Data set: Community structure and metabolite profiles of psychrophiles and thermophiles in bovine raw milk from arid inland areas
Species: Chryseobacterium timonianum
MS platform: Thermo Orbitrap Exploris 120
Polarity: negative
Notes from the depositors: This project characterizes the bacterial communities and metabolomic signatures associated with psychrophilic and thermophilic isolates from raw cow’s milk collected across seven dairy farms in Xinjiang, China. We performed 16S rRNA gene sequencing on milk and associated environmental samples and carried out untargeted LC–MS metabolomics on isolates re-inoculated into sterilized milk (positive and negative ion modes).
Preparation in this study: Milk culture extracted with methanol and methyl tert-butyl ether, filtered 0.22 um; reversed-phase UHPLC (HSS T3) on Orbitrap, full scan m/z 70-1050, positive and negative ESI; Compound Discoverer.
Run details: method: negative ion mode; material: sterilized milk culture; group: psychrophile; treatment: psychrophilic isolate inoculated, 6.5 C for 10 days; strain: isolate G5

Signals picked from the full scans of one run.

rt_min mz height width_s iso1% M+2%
0.74 270.797 1.6e4 3 - -
0.74 334.913 1.5e4 2 - -
0.74 397.916 1.5e4 3 - -
0.74 187.109 1.4e4 2 - -
0.74 152.035 1.2e4 5 - -
0.74 212.104 1.8e5 2 - -
0.74 231.803 1.8e5 1 - -
0.74 233.800 1.7e5 1 - -
0.74 228.804 1.7e5 1 - -
0.74 292.104 1.5e5 1 - -
0.74 336.902 1.4e5 2 - -
0.74 182.862 1.4e5 2 - -
0.74 167.835 1.3e5 3 - -
0.74 197.022 1.2e5 2 - -
0.74 312.856 1.2e5 2 - -
0.74 182.857 1.2e5 2 - -
0.74 321.083 1.1e5 2 - -
0.74 334.901 1.0e5 2 - -
0.74 350.913 9.2e4 2 - -
0.74 260.833 9.2e4 2 - -
0.74 333.903 8.8e4 2 - -
0.74 334.853 8.6e4 1 - -
0.74 144.030 8.5e4 1 - -
0.74 310.855 8.3e4 2 - -
0.74 215.067 8.2e4 2 - -
0.74 332.902 8.2e4 2 - -
0.74 336.851 8.2e4 2 - -
0.74 348.914 7.8e4 2 - -
0.74 353.912 7.5e4 1 - -
0.74 335.902 7.5e4 2 - -
0.74 338.903 6.5e4 1 - -
0.74 128.892 6.4e4 2 - -
0.74 173.056 6.1e4 3 - -
0.74 311.856 5.7e4 2 - -
0.74 184.859 5.7e4 1 - -
0.74 188.057 5.5e4 2 - -
0.74 216.965 5.2e4 2 - -
0.74 133.014 5.0e4 2 - -
0.74 147.030 4.8e4 2 - -
0.74 219.051 4.7e4 2 - -
